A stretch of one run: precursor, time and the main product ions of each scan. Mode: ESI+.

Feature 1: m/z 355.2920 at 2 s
mz <- c(127.1291, 128.0550, 155.0641, 156.0610, 156.8000, 183.2090)
relInt <- c(94, 5, 100, 11, 1, 2)

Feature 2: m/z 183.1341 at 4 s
mz <- c(70.0861, 86.0841, 98.0550, 127.1521, 138.0681, 139.0371, 155.0901, 156.0461, 165.1201, 166.0490)
relInt <- c(5, 3, 1, 13, 88, 4, 100, 4, 2, 1)

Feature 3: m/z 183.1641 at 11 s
mz <- c(70.0511, 86.0301, 98.0030, 126.1051, 127.1311, 128.0821, 138.1811, 139.1791, 155.1680, 156.0471, 165.1741, 166.1171)
relInt <- c(6, 3, 1, 2, 15, 1, 97, 6, 100, 8, 2, 1)

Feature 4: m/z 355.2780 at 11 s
mz <- c(109.1441, 127.1131, 145.0630, 153.0610, 155.0911, 156.0761)
relInt <- c(8, 75, 2, 1, 100, 10)

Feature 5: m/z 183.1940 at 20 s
mz <- c(70.0310, 86.1081, 127.1151, 138.1801, 139.1510, 155.1601, 165.1061, 166.1451)
relInt <- c(5, 3, 12, 87, 8, 100, 2, 1)

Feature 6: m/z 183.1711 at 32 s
mz <- c(70.0001, 86.0271, 98.1321, 110.1020, 127.1541, 138.1181, 139.1141, 151.0641, 155.1700, 156.1301, 166.0961)
relInt <- c(6, 3, 1, 1, 15, 92, 9, 1, 100, 8, 1)

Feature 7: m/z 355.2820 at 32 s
mz <- c(109.1080, 127.1131, 128.0431, 137.1060, 145.1070, 155.1401, 156.1180, 211.1780, 294.7531)
relInt <- c(10, 85, 1, 8, 1, 100, 5, 2, 1)

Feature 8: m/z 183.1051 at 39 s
mz <- c(70.0461, 98.1121, 110.1071, 126.1131, 127.1141, 138.1341, 155.1031, 165.0371)
relInt <- c(6, 1, 2, 1, 11, 91, 100, 2)

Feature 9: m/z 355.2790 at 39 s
mz <- c(109.0880, 127.1301, 145.1461, 155.1781, 156.1591, 201.1460, 229.1501)
relInt <- c(4, 73, 1, 100, 4, 2, 1)

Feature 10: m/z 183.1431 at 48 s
mz <- c(70.0451, 86.0871, 98.0941, 127.1671, 138.1570, 139.1521, 155.1311, 156.1071, 165.0911)
relInt <- c(6, 4, 1, 14, 85, 5, 100, 6, 1)

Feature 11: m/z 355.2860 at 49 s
mz <- c(95.0600, 109.0880, 127.1541, 128.0761, 137.1050, 155.1271, 156.0851, 211.2160, 229.0040)
relInt <- c(2, 10, 83, 4, 11, 100, 3, 1, 1)

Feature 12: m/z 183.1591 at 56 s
mz <- c(69.9501, 86.0951, 98.0821, 110.1090, 127.0931, 138.1271, 139.0101, 155.1611, 156.1521, 165.0421)
relInt <- c(7, 2, 2, 1, 12, 90, 7, 100, 8, 2)

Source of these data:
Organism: Trichophyton erinacei
Acquired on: Orbitrap Fusion
Study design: Culture broth extracts of the dermatophyte Trichophyton erinacei type strain were profiled by LC-MS and molecular networking to detect beta-lactam antibiotics. A pure penicillin G standard was run for comparison.
Medium: Sabouraud dextrose broth
Extract: HP-20 resin, acetone eluate
Strain: IMI 101051
Material: culture broth extract
Project: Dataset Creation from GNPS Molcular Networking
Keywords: Hedgehog, Trichophyton, Benzylpenicillin
